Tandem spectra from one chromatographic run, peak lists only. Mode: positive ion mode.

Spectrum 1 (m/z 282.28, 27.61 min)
94.973 <4>, 108.980 <4>, 110.998 <4>, 123.148 <3>, 125.108 <3>
135.056 <7>, 141.981 <3>, 149.089 <7>, 155.990 <4>, 163.099 <7>
170.142 <3>, 177.037 <4>, 182.091 <3>, 184.040 <6>, 191.042 <6>
198.002 <5>, 212.152 <5>, 221.218 <3>, 222.125 <13>, 223.079 <7>
224.166 <5>, 226.126 <5>, 236.167 <19>, 237.030 <5>, 238.141 <9>
238.971 <5>, 240.166 <12>, 241.050 <6>, 246.168 <5>, 247.213 <80>
254.063 <17>, 255.094 <5>, 264.131 <61>, 265.154 <100>, 266.098 <3>
267.181 <5>

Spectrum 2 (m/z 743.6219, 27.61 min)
297.050 <9>, 327.882 <9>, 354.439 <11>, 361.358 <10>, 378.060 <10>
398.337 <12>, 402.163 <10>, 439.119 <10>, 452.401 <9>, 453.208 <12>
481.178 <19>, 500.109 <10>, 557.784 <10>, 571.503 <11>, 595.864 <12>
598.203 <25>, 616.235 <7>, 626.651 <11>, 633.288 <13>, 643.470 <9>
652.044 <26>, 655.609 <11>, 685.558 <11>, 698.556 <12>, 699.179 <9>
700.265 <12>, 701.515 <31>, 702.161 <11>, 708.195 <19>, 709.187 <13>
713.924 <10>, 716.301 <20>, 717.336 <10>, 726.314 <100>, 727.063 <18>
727.611 <11>

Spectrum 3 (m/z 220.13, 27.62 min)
109.956 <5>, 114.138 <3>, 121.114 <6>, 122.006 <7>, 136.150 <7>
136.937 <5>, 138.053 <8>, 145.971 <3>, 147.008 <5>, 148.951 <5>
150.044 <5>, 150.995 <4>, 159.103 <5>, 160.102 <16>, 160.992 <16>
162.014 <13>, 163.010 <6>, 164.077 <11>, 174.185 <11>, 175.045 <14>
176.117 <23>, 176.969 <17>, 178.094 <38>, 178.981 <13>, 188.116 <5>
189.116 <9>, 190.100 <10>, 191.068 <10>, 192.064 <35>, 193.100 <7>
201.044 <4>, 202.015 <98>, 203.102 <100>, 204.025 <28>, 204.945 <11>
205.845 <7>

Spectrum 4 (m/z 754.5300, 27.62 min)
307.141 <3>, 377.308 <3>, 403.145 <5>, 414.469 <3>, 425.368 <3>
429.133 <3>, 451.050 <5>, 488.119 <4>, 498.163 <3>, 548.185 <4>
553.072 <3>, 559.386 <5>, 564.407 <4>, 569.399 <3>, 571.448 <28>
582.943 <4>, 592.554 <4>, 600.425 <3>, 609.832 <3>, 611.037 <3>
619.103 <3>, 626.468 <3>, 643.993 <3>, 645.514 <3>, 686.383 <5>
695.308 <100>, 697.296 <3>, 708.032 <3>, 708.663 <6>, 710.023 <5>
717.381 <4>, 718.056 <5>, 718.833 <6>, 726.390 <3>, 736.228 <21>
737.238 <5>

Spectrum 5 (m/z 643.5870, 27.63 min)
197.152 <8>, 259.038 <9>, 276.268 <15>, 299.122 <9>, 301.154 <12>
318.307 <12>, 356.238 <8>, 363.163 <11>, 379.272 <8>, 431.276 <14>
435.002 <9>, 441.324 <8>, 462.388 <9>, 470.514 <12>, 475.361 <10>
481.290 <13>, 482.336 <8>, 497.243 <10>, 515.017 <8>, 516.242 <8>
527.487 <10>, 530.505 <11>, 559.238 <11>, 560.370 <13>, 561.531 <8>
569.099 <12>, 572.544 <8>, 575.556 <15>, 582.791 <13>, 583.358 <10>
597.211 <15>, 598.504 <9>, 599.310 <45>, 600.281 <8>, 625.302 <100>
626.384 <68>

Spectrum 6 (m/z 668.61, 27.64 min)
202.886 <10>, 242.274 <10>, 245.159 <8>, 348.221 <13>, 361.074 <13>
369.150 <9>, 370.151 <10>, 379.143 <9>, 434.142 <9>, 446.531 <12>
475.392 <16>, 499.202 <9>, 503.234 <9>, 508.323 <17>, 509.371 <14>
513.691 <12>, 523.364 <8>, 545.227 <15>, 553.449 <10>, 565.218 <15>
580.212 <15>, 600.237 <9>, 604.194 <13>, 607.605 <13>, 608.348 <21>
611.266 <22>, 622.199 <19>, 624.173 <37>, 625.287 <16>, 632.073 <30>
632.951 <23>, 633.741 <14>, 641.063 <27>, 650.269 <100>, 650.931 <27>
651.472 <50>

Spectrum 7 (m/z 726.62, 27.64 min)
234.121 <10>, 254.307 <10>, 266.131 <13>, 374.267 <13>, 376.220 <26>
376.990 <14>, 388.193 <20>, 402.142 <12>, 405.013 <20>, 407.433 <11>
410.241 <12>, 423.064 <15>, 430.685 <24>, 431.200 <43>, 431.972 <72>
446.341 <14>, 450.157 <17>, 474.266 <10>, 497.266 <10>, 539.479 <10>
550.277 <11>, 584.311 <17>, 595.364 <11>, 630.763 <10>, 657.670 <12>
664.495 <11>, 666.089 <17>, 670.830 <10>, 678.347 <10>, 680.157 <14>
681.463 <10>, 683.048 <32>, 689.953 <17>, 691.345 <12>, 708.122 <100>
709.015 <36>

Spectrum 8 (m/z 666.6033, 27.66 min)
299.824 <9>, 317.302 <16>, 353.266 <11>, 356.324 <9>, 385.964 <8>
398.955 <14>, 433.355 <8>, 457.808 <8>, 464.356 <10>, 474.380 <9>
479.225 <8>, 491.077 <10>, 497.219 <12>, 534.396 <12>, 535.274 <13>
536.205 <9>, 547.267 <16>, 549.162 <13>, 561.184 <9>, 564.514 <9>
569.231 <9>, 590.190 <8>, 602.222 <26>, 604.433 <10>, 607.479 <12>
620.014 <19>, 622.141 <36>, 622.730 <9>, 623.370 <13>, 625.409 <14>
627.862 <11>, 630.758 <11>, 638.860 <26>, 646.949 <8>, 648.297 <100>
649.156 <32>

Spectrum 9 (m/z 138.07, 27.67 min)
55.890 <24>, 68.029 <4>, 81.906 <22>, 94.985 <10>, 95.876 <100>
109.859 <94>, 111.057 <48>, 118.004 <10>, 119.991 <25>, 120.949 <90>
130.844 <13>

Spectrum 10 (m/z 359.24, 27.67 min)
162.142 <5>, 197.125 <4>, 212.958 <6>, 229.116 <3>, 244.041 <6>
245.106 <4>, 271.156 <4>, 272.251 <5>, 274.133 <5>, 286.265 <9>
287.097 <6>, 288.343 <5>, 291.138 <3>, 297.294 <5>, 298.118 <6>
299.110 <7>, 300.153 <14>, 301.038 <10>, 313.101 <10>, 314.095 <15>
315.063 <12>, 316.203 <14>, 317.067 <6>, 318.306 <5>, 323.008 <4>
324.278 <4>, 328.089 <4>, 329.173 <4>, 330.133 <3>, 331.069 <15>
332.323 <12>, 340.299 <11>, 341.194 <73>, 342.188 <38>, 349.868 <4>
359.242 <100>

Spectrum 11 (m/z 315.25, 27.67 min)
185.078 <18>, 205.109 <2>, 213.100 <2>, 215.975 <2>, 218.227 <2>
229.120 <3>, 241.029 <100>, 242.101 <4>, 242.997 <2>, 244.184 <3>
253.142 <2>, 255.126 <8>, 256.084 <5>, 259.135 <12>, 269.208 <6>
270.170 <3>, 271.158 <6>, 272.123 <4>, 273.254 <5>, 274.114 <3>
283.079 <4>, 284.076 <2>, 285.153 <2>, 287.073 <16>, 297.049 <38>
298.136 <15>, 300.327 <3>

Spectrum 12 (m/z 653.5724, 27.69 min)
229.187 <11>, 247.128 <9>, 283.273 <30>, 301.057 <9>, 357.385 <19>
360.991 <22>, 369.211 <20>, 373.082 <12>, 375.082 <10>, 383.102 <38>
388.102 <12>, 389.153 <11>, 397.072 <12>, 401.068 <30>, 407.201 <9>
483.313 <13>, 505.289 <10>, 507.232 <12>, 525.173 <20>, 532.578 <14>
535.347 <9>, 537.234 <11>, 540.326 <10>, 545.385 <14>, 573.417 <13>
591.104 <16>, 593.374 <9>, 604.052 <13>, 609.413 <20>, 610.182 <18>
611.381 <11>, 624.125 <16>, 626.205 <19>, 634.546 <11>, 635.182 <100>
636.289 <48>

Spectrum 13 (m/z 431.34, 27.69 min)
137.031 <2>, 178.858 <3>, 299.195 <2>, 301.231 <3>, 303.114 <3>
315.022 <2>, 320.253 <2>, 329.182 <4>, 342.350 <2>, 343.257 <5>
356.093 <3>, 358.397 <3>, 362.855 <5>, 367.137 <2>, 367.999 <3>
369.243 <4>, 370.263 <3>, 371.257 <3>, 372.042 <3>, 373.040 <4>
375.220 <3>, 385.093 <6>, 386.113 <7>, 387.117 <15>, 388.178 <8>
389.095 <6>, 390.057 <3>, 395.162 <6>, 395.945 <2>, 399.150 <4>
401.290 <2>, 403.229 <9>, 404.092 <6>, 413.176 <100>, 414.193 <21>
415.091 <2>

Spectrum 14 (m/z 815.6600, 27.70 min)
369.167 <7>, 394.176 <7>, 408.418 <8>, 410.303 <8>, 439.056 <8>
449.322 <7>, 453.317 <17>, 456.067 <16>, 469.090 <7>, 480.235 <9>
483.379 <7>, 497.378 <12>, 505.316 <8>, 522.766 <8>, 526.403 <10>
535.039 <13>, 551.159 <10>, 559.304 <11>, 568.417 <9>, 576.351 <7>
586.523 <10>, 597.134 <13>, 622.439 <8>, 653.433 <12>, 687.041 <10>
717.383 <11>, 743.272 <24>, 747.278 <7>, 757.423 <100>, 773.420 <56>
775.060 <11>, 779.548 <12>, 782.969 <8>, 796.869 <20>, 797.585 <9>
799.446 <12>

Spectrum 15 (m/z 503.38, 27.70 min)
193.122 <8>, 304.278 <6>, 329.179 <10>, 343.150 <6>, 344.070 <6>
356.168 <6>, 357.176 <13>, 358.251 <10>, 374.135 <6>, 375.218 <8>
376.181 <7>, 389.156 <6>, 413.445 <7>, 415.084 <16>, 421.254 <10>
429.222 <6>, 435.278 <6>, 442.877 <8>, 444.106 <11>, 445.014 <12>
457.164 <18>, 459.251 <40>, 460.274 <14>, 461.186 <11>, 462.269 <8>
467.121 <15>, 468.358 <9>, 471.198 <10>, 473.819 <7>, 475.236 <12>
476.271 <12>, 482.376 <6>, 485.184 <100>, 486.111 <47>, 487.080 <59>
488.208 <6>

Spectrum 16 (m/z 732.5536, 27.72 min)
291.257 <20>, 304.261 <24>, 305.148 <17>, 340.174 <23>, 345.216 <16>
356.184 <18>, 382.181 <32>, 402.463 <19>, 403.237 <23>, 412.193 <20>
414.479 <17>, 420.266 <28>, 435.240 <32>, 447.073 <17>, 450.230 <19>
475.557 <22>, 494.189 <24>, 496.007 <24>, 531.065 <17>, 538.406 <16>
543.919 <20>, 582.247 <22>, 596.123 <26>, 616.216 <23>, 652.457 <16>
659.521 <35>, 664.029 <19>, 686.203 <47>, 688.937 <25>, 689.482 <23>
701.159 <22>, 704.160 <22>, 713.638 <22>, 714.240 <100>, 715.039 <58>
723.143 <16>

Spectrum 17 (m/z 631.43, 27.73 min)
265.029 <6>, 279.062 <7>, 310.946 <7>, 319.234 <9>, 323.230 <9>
342.349 <7>, 355.192 <9>, 374.871 <7>, 375.384 <11>, 404.174 <7>
417.213 <8>, 473.382 <7>, 491.732 <7>, 498.209 <6>, 503.337 <9>
513.239 <7>, 531.193 <8>, 549.412 <7>, 558.228 <8>, 559.432 <6>
569.511 <13>, 570.393 <9>, 572.019 <10>, 574.961 <9>, 575.482 <8>
584.918 <10>, 586.004 <14>, 587.483 <18>, 588.317 <11>, 590.350 <9>
603.162 <11>, 604.335 <9>, 612.375 <14>, 613.268 <100>, 614.068 <21>
614.770 <12>

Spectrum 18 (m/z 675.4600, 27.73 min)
299.255 <8>, 338.328 <12>, 368.387 <9>, 379.157 <17>, 389.197 <13>
390.822 <12>, 397.069 <9>, 413.095 <8>, 419.173 <66>, 425.104 <8>
438.266 <11>, 441.233 <11>, 447.127 <9>, 455.231 <9>, 466.975 <10>
493.112 <12>, 499.076 <10>, 545.381 <17>, 547.138 <11>, 575.551 <15>
587.203 <14>, 593.884 <11>, 595.874 <8>, 613.336 <17>, 615.215 <13>
617.068 <11>, 618.728 <16>, 629.223 <19>, 630.671 <10>, 631.411 <22>
632.294 <14>, 647.483 <12>, 648.257 <10>, 656.522 <15>, 657.319 <100>
658.360 <28>

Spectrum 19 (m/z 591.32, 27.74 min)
218.106 <7>, 333.313 <8>, 386.232 <9>, 395.046 <6>, 402.139 <5>
419.278 <8>, 431.315 <7>, 445.293 <8>, 460.224 <12>, 463.226 <9>
475.384 <6>, 477.122 <5>, 492.279 <9>, 504.329 <7>, 506.478 <7>
514.547 <6>, 518.234 <6>, 519.177 <6>, 523.238 <6>, 529.303 <6>
530.930 <9>, 531.461 <13>, 532.400 <7>, 540.607 <7>, 544.328 <7>
545.109 <31>, 546.143 <12>, 547.218 <33>, 548.326 <12>, 549.532 <12>
562.267 <6>, 563.239 <6>, 564.229 <7>, 572.407 <22>, 573.266 <100>
574.284 <21>

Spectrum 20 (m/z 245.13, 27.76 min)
126.051 <4>, 151.153 <4>, 159.007 <4>, 161.131 <4>, 162.199 <6>
163.082 <15>, 164.000 <3>, 168.081 <4>, 170.142 <3>, 173.161 <3>
174.104 <8>, 175.107 <7>, 176.139 <4>, 184.995 <11>, 186.046 <14>
187.048 <13>, 188.041 <9>, 190.016 <4>, 199.157 <11>, 200.064 <13>
201.140 <15>, 202.062 <24>, 203.123 <18>, 203.961 <19>, 210.072 <6>
214.189 <9>, 215.118 <27>, 216.179 <11>, 217.119 <61>, 226.139 <12>
227.053 <100>, 228.050 <41>, 229.251 <6>, 230.088 <10>, 231.193 <8>
236.863 <3>

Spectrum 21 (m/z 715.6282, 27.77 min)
321.337 <13>, 348.917 <13>, 361.052 <13>, 362.900 <23>, 371.117 <19>
378.219 <17>, 385.448 <17>, 394.885 <15>, 396.325 <20>, 402.249 <16>
411.038 <37>, 437.460 <19>, 442.334 <16>, 443.279 <12>, 475.482 <24>
477.887 <12>, 491.176 <12>, 536.263 <14>, 569.258 <13>, 594.811 <16>
595.477 <30>, 613.144 <14>, 635.917 <12>, 647.455 <21>, 648.224 <15>
653.068 <22>, 654.376 <11>, 655.362 <17>, 669.511 <13>, 670.067 <28>
671.417 <24>, 687.459 <13>, 697.019 <67>, 697.685 <100>, 698.443 <20>
706.398 <12>

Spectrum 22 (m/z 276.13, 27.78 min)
136.014 <4>, 160.947 <3>, 162.197 <4>, 174.174 <5>, 176.072 <5>
177.151 <3>, 178.063 <5>, 188.190 <3>, 189.147 <5>, 190.180 <6>
202.111 <5>, 203.049 <3>, 204.164 <4>, 206.156 <3>, 214.235 <3>
215.240 <3>, 216.103 <12>, 217.135 <10>, 218.142 <5>, 220.118 <5>
230.090 <16>, 231.195 <9>, 232.111 <14>, 233.027 <8>, 234.204 <10>
240.213 <7>, 244.071 <6>, 245.223 <3>, 246.151 <6>, 247.132 <5>
248.097 <14>, 257.140 <10>, 258.076 <60>, 259.114 <22>, 261.072 <5>
276.130 <100>

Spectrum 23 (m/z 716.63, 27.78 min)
227.274 <6>, 330.110 <6>, 348.373 <6>, 365.222 <4>, 379.264 <9>
387.933 <5>, 390.065 <4>, 393.195 <4>, 397.168 <6>, 405.204 <5>
412.917 <4>, 427.995 <4>, 485.478 <4>, 531.247 <4>, 543.311 <4>
560.263 <5>, 572.351 <4>, 575.335 <100>, 580.186 <7>, 585.340 <4>
587.666 <5>, 592.175 <4>, 600.345 <4>, 607.073 <4>, 614.304 <5>
631.125 <10>, 634.281 <6>, 656.212 <5>, 657.594 <5>, 670.331 <5>
672.262 <12>, 673.256 <11>, 688.009 <4>, 692.861 <5>, 698.374 <26>
699.275 <4>

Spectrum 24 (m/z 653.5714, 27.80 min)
208.182 <9>, 215.149 <12>, 277.017 <9>, 288.036 <9>, 297.085 <7>
318.084 <8>, 355.378 <13>, 381.237 <12>, 383.169 <38>, 384.264 <14>
389.216 <10>, 398.449 <8>, 399.151 <8>, 402.171 <8>, 406.964 <8>
408.300 <8>, 415.411 <8>, 418.198 <10>, 481.233 <11>, 510.458 <12>
526.352 <10>, 543.323 <8>, 574.441 <7>, 594.372 <16>, 595.385 <9>
596.338 <7>, 608.171 <31>, 609.300 <11>, 610.049 <21>, 611.188 <7>
618.246 <21>, 619.438 <8>, 625.387 <17>, 627.156 <8>, 636.293 <100>
637.179 <34>

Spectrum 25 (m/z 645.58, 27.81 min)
331.228 <11>, 333.061 <13>, 341.044 <8>, 345.211 <8>, 377.129 <8>
384.318 <9>, 397.893 <7>, 457.130 <16>, 471.265 <8>, 472.430 <8>
483.572 <14>, 485.119 <12>, 500.245 <8>, 509.280 <12>, 530.176 <7>
543.237 <12>, 546.440 <7>, 550.502 <7>, 563.431 <10>, 565.303 <8>
566.664 <9>, 568.295 <9>, 573.348 <8>, 584.709 <12>, 587.227 <9>
595.406 <7>, 599.010 <10>, 600.353 <14>, 601.131 <16>, 609.152 <15>
614.273 <8>, 617.360 <20>, 626.968 <36>, 627.512 <100>, 628.233 <81>
629.346 <12>

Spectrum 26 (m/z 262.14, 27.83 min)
146.044 <3>, 147.047 <4>, 148.103 <4>, 150.156 <4>, 160.021 <5>
161.019 <4>, 162.028 <7>, 164.034 <4>, 174.153 <6>, 179.068 <4>
188.180 <7>, 189.094 <5>, 189.958 <3>, 191.123 <3>, 202.074 <11>
203.053 <10>, 204.191 <7>, 205.149 <4>, 206.039 <6>, 215.061 <4>
216.101 <15>, 217.098 <11>, 218.084 <11>, 219.052 <9>, 220.038 <13>
220.934 <4>, 226.032 <4>, 230.130 <4>, 231.048 <4>, 232.080 <3>
233.061 <9>, 234.136 <16>, 243.106 <9>, 244.141 <100>, 245.065 <23>
247.176 <5>

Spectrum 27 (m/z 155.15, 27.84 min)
72.891 <65>, 94.948 <3>, 97.002 <4>, 109.084 <2>, 110.023 <5>
110.967 <2>, 111.913 <6>, 112.951 <8>, 113.841 <100>, 124.988 <3>
125.954 <3>, 126.950 <7>, 136.957 <21>, 138.043 <8>, 141.054 <3>
146.011 <3>

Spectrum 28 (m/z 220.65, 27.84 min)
122.012 <3>, 122.966 <3>, 136.028 <6>, 137.066 <4>, 137.868 <5>
146.167 <3>, 146.969 <3>, 148.185 <4>, 148.992 <4>, 150.051 <9>
150.988 <4>, 160.049 <11>, 161.073 <11>, 162.066 <17>, 163.102 <8>
164.081 <11>, 164.980 <5>, 174.036 <9>, 175.000 <12>, 176.019 <25>
177.034 <21>, 178.041 <36>, 178.959 <26>, 180.006 <7>, 185.144 <3>
189.167 <8>, 190.018 <5>, 192.112 <25>, 193.086 <23>, 200.076 <5>
202.051 <69>, 203.139 <100>, 204.054 <36>, 205.065 <7>, 206.064 <3>
218.055 <3>

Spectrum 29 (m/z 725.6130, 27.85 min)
220.825 <5>, 241.282 <5>, 302.991 <6>, 323.227 <6>, 371.363 <4>
391.245 <9>, 395.168 <8>, 397.129 <5>, 425.208 <6>, 431.003 <100>
433.234 <5>, 445.220 <13>, 449.002 <13>, 456.233 <4>, 469.339 <7>
473.036 <9>, 473.656 <5>, 475.276 <6>, 537.069 <9>, 589.114 <6>
601.439 <9>, 643.934 <6>, 649.830 <9>, 663.271 <13>, 664.918 <4>
679.305 <7>, 680.790 <10>, 681.443 <6>, 682.108 <12>, 683.087 <9>
689.291 <12>, 695.335 <5>, 698.670 <6>, 707.132 <22>, 708.358 <15>
719.215 <4>

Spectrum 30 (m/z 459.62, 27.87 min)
294.970 <7>, 305.193 <6>, 309.230 <5>, 314.146 <7>, 319.108 <8>
345.176 <6>, 357.215 <5>, 360.385 <6>, 369.138 <6>, 371.270 <8>
372.315 <5>, 373.232 <6>, 374.251 <5>, 376.294 <5>, 387.042 <6>
389.247 <6>, 398.195 <9>, 399.178 <13>, 400.193 <18>, 401.128 <12>
402.077 <6>, 413.212 <18>, 414.283 <16>, 415.160 <22>, 416.270 <21>
417.144 <6>, 418.211 <13>, 423.157 <15>, 423.995 <6>, 427.322 <7>
428.255 <13>, 431.326 <21>, 432.112 <10>, 441.200 <100>, 442.138 <51>
443.194 <6>

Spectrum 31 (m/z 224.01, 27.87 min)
109.953 <6>, 121.074 <5>, 122.955 <5>, 123.991 <5>, 125.057 <6>
136.157 <10>, 138.030 <5>, 138.910 <5>, 149.026 <6>, 150.077 <7>
150.986 <10>, 152.004 <5>, 153.149 <5>, 154.111 <6>, 163.094 <9>
164.063 <31>, 164.992 <33>, 166.193 <11>, 166.982 <7>, 167.997 <15>
177.042 <12>, 178.105 <17>, 179.088 <24>, 180.115 <24>, 180.983 <18>
182.005 <15>, 182.909 <67>, 188.051 <5>, 192.172 <8>, 195.079 <12>
195.945 <21>, 200.834 <5>, 205.055 <74>, 206.058 <100>, 207.024 <22>
209.134 <6>

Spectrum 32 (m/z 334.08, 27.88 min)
151.964 <5>, 188.049 <6>, 204.017 <5>, 246.151 <5>, 260.071 <7>
261.041 <5>, 262.103 <4>, 266.107 <4>, 272.102 <15>, 273.248 <7>
274.097 <13>, 275.178 <9>, 276.079 <7>, 277.016 <4>, 287.117 <6>
288.111 <28>, 289.123 <13>, 290.180 <19>, 291.248 <6>, 292.250 <6>
293.047 <5>, 298.171 <13>, 302.130 <8>, 304.149 <6>, 306.025 <19>
315.116 <33>, 316.151 <100>, 317.040 <20>

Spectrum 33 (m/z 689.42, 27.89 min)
328.801 <16>, 341.952 <18>, 351.147 <14>, 357.409 <13>, 365.125 <25>
373.245 <14>, 391.026 <16>, 444.720 <14>, 451.342 <13>, 477.322 <14>
486.187 <13>, 487.256 <14>, 501.202 <12>, 505.224 <23>, 510.305 <13>
512.388 <13>, 516.888 <15>, 547.319 <12>, 559.270 <15>, 561.516 <31>
569.133 <13>, 579.281 <13>, 604.367 <12>, 614.578 <15>, 629.241 <19>
634.454 <15>, 637.266 <16>, 643.013 <25>, 645.255 <34>, 646.370 <18>
647.761 <15>, 653.287 <26>, 670.527 <100>, 671.384 <91>, 672.384 <24>
673.336 <12>

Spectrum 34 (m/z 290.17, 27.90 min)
162.139 <4>, 164.032 <8>, 176.196 <6>, 177.139 <4>, 191.101 <4>
201.995 <6>, 204.068 <9>, 206.193 <6>, 211.928 <4>, 216.062 <12>
218.102 <6>, 218.971 <6>, 220.017 <7>, 226.105 <6>, 228.053 <6>
229.169 <5>, 230.153 <18>, 231.066 <10>, 232.150 <13>, 234.237 <7>
244.093 <16>, 245.134 <12>, 246.145 <13>, 247.248 <13>, 248.146 <13>
249.148 <9>, 254.121 <7>, 258.054 <7>, 259.242 <4>, 260.235 <5>
261.194 <8>, 262.127 <24>, 263.144 <4>, 271.192 <14>, 272.051 <100>
273.062 <24>

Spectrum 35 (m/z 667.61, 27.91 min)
279.086 <14>, 336.366 <12>, 355.192 <12>, 360.063 <16>, 363.335 <16>
389.148 <16>, 390.310 <23>, 394.209 <17>, 451.291 <13>, 461.361 <13>
480.341 <11>, 507.340 <15>, 532.110 <16>, 538.775 <12>, 552.154 <15>
553.886 <17>, 565.239 <16>, 580.565 <14>, 586.666 <12>, 594.488 <15>
595.455 <14>, 609.500 <12>, 620.908 <17>, 622.151 <12>, 623.170 <31>
624.267 <30>, 626.480 <15>, 630.098 <13>, 631.421 <13>, 639.003 <20>
640.191 <18>, 643.852 <12>, 646.035 <15>, 648.971 <18>, 649.493 <100>
650.333 <79>

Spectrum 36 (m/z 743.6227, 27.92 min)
271.914 <4>, 276.112 <5>, 278.171 <4>, 303.226 <5>, 318.344 <4>
361.320 <7>, 377.017 <5>, 411.295 <5>, 412.050 <5>, 442.289 <4>
446.740 <5>, 474.334 <4>, 489.144 <6>, 513.099 <4>, 551.515 <4>
553.163 <5>, 571.426 <4>, 583.176 <5>, 598.324 <4>, 611.246 <10>
612.548 <8>, 638.420 <6>, 661.579 <5>, 663.318 <6>, 671.852 <4>
682.364 <4>, 699.234 <8>, 700.459 <8>, 701.267 <5>, 705.342 <4>
706.943 <7>, 707.686 <7>, 724.860 <7>, 725.454 <100>, 726.629 <9>
734.677 <5>

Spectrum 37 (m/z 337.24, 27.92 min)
226.187 <3>, 233.154 <4>, 235.010 <4>, 236.004 <4>, 238.219 <4>
239.201 <6>, 248.019 <4>, 251.157 <6>, 252.009 <4>, 259.142 <5>
262.105 <4>, 263.090 <4>, 266.064 <4>, 273.216 <4>, 275.163 <7>
276.041 <8>, 277.091 <15>, 278.086 <13>, 279.048 <11>, 280.047 <5>
291.159 <23>, 292.158 <11>, 293.189 <21>, 294.162 <13>, 295.092 <15>
296.137 <9>, 297.227 <5>, 301.099 <10>, 305.133 <7>, 309.177 <18>
310.149 <12>, 319.050 <100>, 320.180 <36>, 321.064 <6>, 321.991 <4>
323.308 <3>

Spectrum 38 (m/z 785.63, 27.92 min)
286.998 <33>, 308.325 <22>, 413.252 <27>, 415.298 <27>, 427.175 <30>
434.080 <26>, 442.336 <24>, 453.028 <24>, 458.452 <26>, 476.124 <36>
479.257 <31>, 483.398 <24>, 486.313 <26>, 489.568 <53>, 499.711 <24>
529.282 <33>, 553.343 <24>, 566.750 <34>, 615.596 <21>, 682.819 <100>
683.392 <85>, 697.292 <29>, 701.506 <24>, 704.624 <44>, 705.521 <53>
716.977 <33>, 725.205 <31>, 727.508 <53>, 741.323 <78>, 743.383 <68>
743.992 <58>, 753.517 <27>, 758.931 <21>, 764.817 <24>, 766.583 <63>
767.522 <93>

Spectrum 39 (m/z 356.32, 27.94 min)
209.990 <3>, 254.021 <2>, 268.152 <3>, 282.097 <2>, 294.151 <3>
296.172 <10>, 297.167 <9>, 298.101 <2>, 299.318 <2>, 310.117 <5>
311.092 <6>, 312.075 <6>, 313.221 <18>, 314.155 <100>, 315.214 <87>
320.171 <4>, 327.193 <3>, 328.133 <7>, 329.190 <3>, 331.355 <2>
332.081 <25>, 333.067 <19>, 338.194 <27>, 339.072 <16>

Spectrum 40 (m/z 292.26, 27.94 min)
150.016 <2>, 164.176 <4>, 178.208 <3>, 190.099 <2>, 204.123 <3>
208.098 <2>, 218.114 <3>, 219.190 <100>, 220.107 <3>, 220.984 <3>
232.029 <10>, 233.117 <6>, 234.052 <3>, 236.144 <2>, 246.139 <10>
247.162 <8>, 248.108 <8>, 249.064 <3>, 250.155 <7>, 251.130 <4>
256.068 <3>, 257.001 <3>, 264.073 <12>, 265.106 <5>, 274.086 <45>
275.074 <22>, 277.095 <3>

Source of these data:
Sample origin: Ircinia campana
Acquired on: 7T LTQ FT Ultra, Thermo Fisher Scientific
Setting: near-shore hard bottom reef
Material: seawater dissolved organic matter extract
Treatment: inhalant reef water
Method: reverse phase LC, positive ESI, FT-ICR
Title: MetaboLights MTBLS281 - GNPS Sponge exhalent seawater contains a unique chemical profile of dissolved organic matter
Accession: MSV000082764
